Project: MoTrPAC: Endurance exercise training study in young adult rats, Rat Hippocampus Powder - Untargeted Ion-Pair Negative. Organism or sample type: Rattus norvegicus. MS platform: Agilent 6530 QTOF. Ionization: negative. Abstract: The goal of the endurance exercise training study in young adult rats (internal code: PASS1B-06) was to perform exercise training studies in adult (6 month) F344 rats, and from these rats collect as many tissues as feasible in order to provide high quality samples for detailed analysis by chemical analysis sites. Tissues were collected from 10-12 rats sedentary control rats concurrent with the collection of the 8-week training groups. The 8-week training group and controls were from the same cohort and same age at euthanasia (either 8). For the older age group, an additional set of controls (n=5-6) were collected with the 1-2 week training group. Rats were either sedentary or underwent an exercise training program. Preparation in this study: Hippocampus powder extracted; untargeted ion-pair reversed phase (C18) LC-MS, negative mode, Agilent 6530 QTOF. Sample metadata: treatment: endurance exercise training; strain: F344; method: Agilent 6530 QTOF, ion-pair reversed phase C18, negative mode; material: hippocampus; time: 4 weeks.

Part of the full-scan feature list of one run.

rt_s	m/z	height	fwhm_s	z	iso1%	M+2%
282	1079.941	1.6e3	40	-	-	-
282	322.061	1.4e3	9	-	-	-
282	580.025	1.1e3	11	-	-	-
285	141.018	2.0e3	24	-	-	-
286	201.958	1.7e3	10	-	-	-
287	652.179	2.0e3	12	-	-	-
289	606.038	1.8e3	17	-	-	-
290	627.019	1.4e3	20	-	-	-
290	657.950	1.2e3	14	-	-	-
291	673.948	1.3e3	14	-	-	-
291	623.886	1.1e3	34	-	-	-
292	645.089	2.2e3	14	-	-	-
292	620.136	1.6e3	13	-	-	-
292	585.073	1.3e3	11	-	-	-
293	569.103	4.5e3	14	1	19	-
293	130.945	2.8e3	37	-	-	-
293	234.976	1.6e3	39	-	-	-
293	997.189	1.6e3	11	-	-	-
293	634.153	1.2e3	23	-	-	-
293	601.039	1.2e3	13	-	-	-
293	474.969	1.1e3	41	-	-	-
294	975.206	3.4e3	10	1	32	-
295	529.926	1.6e3	45	-	-	-
297	603.041	1.6e3	15	-	-	-
298	447.922	1.2e3	45	-	-	-
302	159.940	1.3e3	56	-	-	-
303	102.976	2.4e3	33	-	-	-
305	217.003	2.0e3	29	-	-	-
305	134.895	1.5e3	30	-	-	-
306	347.946	1.1e3	31	-	-	-
307	425.081	1.5e3	7	1	36	-
310	566.958	1.2e3	13	-	-	-
311	467.036	2.3e3	10	-	-	-
311	558.992	1.2e3	9	-	-	-
312	543.020	2.5e3	11	-	-	-
313	891.113	4.0e3	7	1	31	18
313	913.097	2.1e3	8	-	-	-
314	560.995	1.4e3	8	-	-	-
314	549.039	1.4e3	11	-	-	-
314	291.988	1.3e3	18	-	-	-
314	365.920	1.3e3	42	-	-	-
315	544.979	3.0e3	13	1	32	-
315	557.987	1.2e3	14	-	-	-
316	1051.946	1.4e3	38	-	-	-
320	429.951	1.5e3	10	-	-	-
321	333.060	3.6e3	6	-	-	-
323	504.938	1.4e3	9	-	-	-
325	135.030	3.6e3	10	-	-	-
329	210.045	1.4e3	17	-	-	-
330	517.975	2.1e3	5	-	-	-
330	241.012	1.4e3	13	-	-	-
330	613.892	1.3e3	5	-	-	-
330	433.037	1.2e3	9	-	-	-
331	417.948	4.2e3	11	-	-	-
331	595.937	2.8e3	5	-	-	-
331	449.973	2.2e3	5	-	-	-
331	447.960	1.8e3	5	-	-	-
331	369.008	1.5e3	5	-	-	-
331	674.884	1.3e3	6	-	-	-
331	469.036	1.3e3	7	-	-	-
331	695.961	1.2e3	5	-	-	-
331	384.973	1.2e3	8	-	-	-
332	547.084	3.4e3	5	-	-	-
332	696.971	1.5e3	6	1	47	-
332	569.065	1.5e3	4	-	-	-
332	599.994	1.2e3	5	-	-	-
333	347.025	4.6e3	10	1	18	-
333	142.999	4.4e3	18	-	-	-
333	499.966	3.2e3	5	-	-	-
333	465.065	3.2e3	6	-	-	-
333	254.991	1.4e3	6	-	-	-
334	449.070	3.9e3	5	-	-	-
334	628.881	2.7e3	7	1	28	-
334	471.053	1.5e3	5	-	-	-
335	89.025	1.8e3	12	-	-	-
335	447.016	1.7e3	11	-	-	-
335	304.078	1.7e3	7	-	-	-
335	444.090	1.4e3	7	-	-	-
336	628.887	2.1e3	10	-	-	-
336	365.036	2.0e3	8	-	-	-
336	117.020	1.6e3	7	-	-	-
337	596.943	3.8e3	22	1	45	-
337	189.004	2.9e3	12	-	-	-
337	630.897	2.5e3	7	-	-	-
337	808.941	1.8e3	6	-	-	-
337	399.939	1.6e3	14	-	-	-
337	238.996	1.4e3	13	-	-	-
338	632.911	3.2e3	6	1	19	-
338	401.953	1.8e3	12	-	-	-
338	830.925	1.6e3	10	1	70	-
338	828.916	1.5e3	8	-	-	-
338	796.974	1.4e3	12	-	-	-
339	99.009	2.2e3	12	-	-	-
339	373.038	1.9e3	10	-	-	-
339	403.967	1.5e3	9	1	38	-
340	895.983	1.3e3	9	-	-	-
340	565.035	1.2e3	9	-	-	-
340	897.992	1.1e3	6	-	-	-
341	961.991	5.0e3	5	-	-	-
341	966.001	4.5e3	4	-	-	-
341	129.020	4.3e3	19	-	-	-
341	805.986	3.4e3	5	-	-	-
341	738.202	3.0e3	6	-	-	-
341	1034.988	3.0e3	3	-	-	-
341	1094.014	2.8e3	6	1	34	-
341	351.056	2.1e3	9	-	-	-
341	690.023	1.7e3	10	-	-	-
341	111.009	1.6e3	8	-	-	-
341	1062.013	1.5e3	11	-	-	-
342	494.021	2.6e3	9	1	41	-
342	112.988	2.4e3	12	-	-	-
342	647.137	2.2e3	11	1	28	-
342	723.976	1.8e3	11	1	41	-
342	721.962	1.7e3	11	1	46	-
342	699.044	1.2e3	8	-	-	-
342	145.014	1.1e3	13	-	-	-
343	115.004	2.0e3	13	-	-	-
343	1109.309	1.5e3	6	1	52	-
343	815.038	1.1e3	8	1	54	-
344	174.016	2.0e3	10	-	-	-
344	516.007	1.9e3	9	-	-	-
344	645.121	1.8e3	11	-	-	-
344	471.105	1.4e3	9	-	-	-
345	371.023	1.4e3	7	-	-	-
345	462.033	1.3e3	9	-	-	-
345	794.960	1.2e3	16	-	-	-
346	422.927	2.7e3	18	-	-	-
346	607.965	1.1e3	6	-	-	-
346	623.962	1.1e3	9	-	-	-
347	1033.981	1.6e3	7	-	-	-
348	1024.987	1.2e3	12	-	-	-
349	367.052	2.0e3	10	-	-	-
351	385.063	2.0e3	5	-	-	-
352	505.135	1.2e3	5	-	-	-
352	553.036	1.1e3	4	-	-	-
353	209.031	4.5e3	10	1	21	-
353	147.030	4.5e3	10	-	-	-
353	522.107	3.2e3	5	-	-	-
353	59.015	2.7e3	5	-	-	-
353	671.125	2.7e3	3	-	-	-
353	535.029	2.6e3	5	-	-	-
353	57.036	2.5e3	5	-	-	-
353	738.165	2.4e3	4	-	-	-
353	1135.336	2.1e3	8	1	40	-
353	484.131	1.4e3	5	-	-	-
354	102.976	4.8e3	6	-	-	-
354	310.203	1.8e3	4	-	-	-
354	437.070	1.7e3	4	-	-	-
354	608.070	1.2e3	4	-	-	-
354	421.074	1.2e3	4	-	-	-
355	87.009	4.1e3	10	-	-	-
355	401.058	1.5e3	9	-	-	-
356	504.054	3.9e3	3	-	-	-
356	800.004	3.1e3	4	-	-	-
356	1017.971	2.7e3	5	-	-	-
356	526.033	2.6e3	4	-	-	-
356	624.013	2.4e3	3	1	53	-
356	602.030	1.8e3	4	-	-	-
356	1130.035	1.5e3	3	-	-	-
356	484.091	1.4e3	4	-	-	-
356	850.895	1.4e3	3	-	-	-
356	759.721	1.2e3	5	-	-	-
357	722.990	4.7e3	4	1	20	-
357	444.821	3.4e3	4	-	-	-
357	443.812	3.3e3	4	-	-	-
357	414.859	3.1e3	6	-	-	-
357	512.837	2.8e3	4	-	-	-
357	790.655	2.6e3	4	-	-	-
357	820.968	1.9e3	7	-	-	-
357	897.982	1.4e3	9	-	-	-
358	888.630	3.9e3	4	-	-	-
358	684.830	3.4e3	5	-	-	-
358	737.741	2.3e3	4	-	-	-
358	610.812	1.6e3	4	-	-	-
358	986.608	1.4e3	4	-	-	-
359	635.772	1.2e3	6	-	-	-
359	642.124	1.1e3	5	-	-	-
360	716.139	4.1e3	4	-	-	-
360	618.161	3.3e3	5	1	24	-
360	590.096	2.3e3	5	-	-	-
360	388.066	2.1e3	7	-	-	-
361	314.906	4.8e3	9	-	-	-
361	510.860	3.0e3	7	-	-	-
361	608.836	2.0e3	7	-	-	-
361	611.144	1.7e3	15	-	-	-
361	934.075	1.5e3	4	-	-	-
361	836.099	1.4e3	4	-	-	-
362	428.848	3.1e3	10	-	-	-
362	216.929	1.9e3	9	-	-	-
362	762.731	1.4e3	5	-	-	-
363	842.736	4.9e3	8	-	-	-
363	630.818	4.6e3	10	-	-	-
363	646.784	3.8e3	10	-	-	-
363	728.794	2.5e3	8	-	-	-
364	434.864	2.8e3	10	-	-	-
364	956.677	1.6e3	8	-	-	-
365	750.777	2.2e3	8	-	-	-
365	962.694	1.5e3	7	-	-	-
365	548.809	1.3e3	12	-	-	-
366	124.992	3.2e3	8	-	-	-
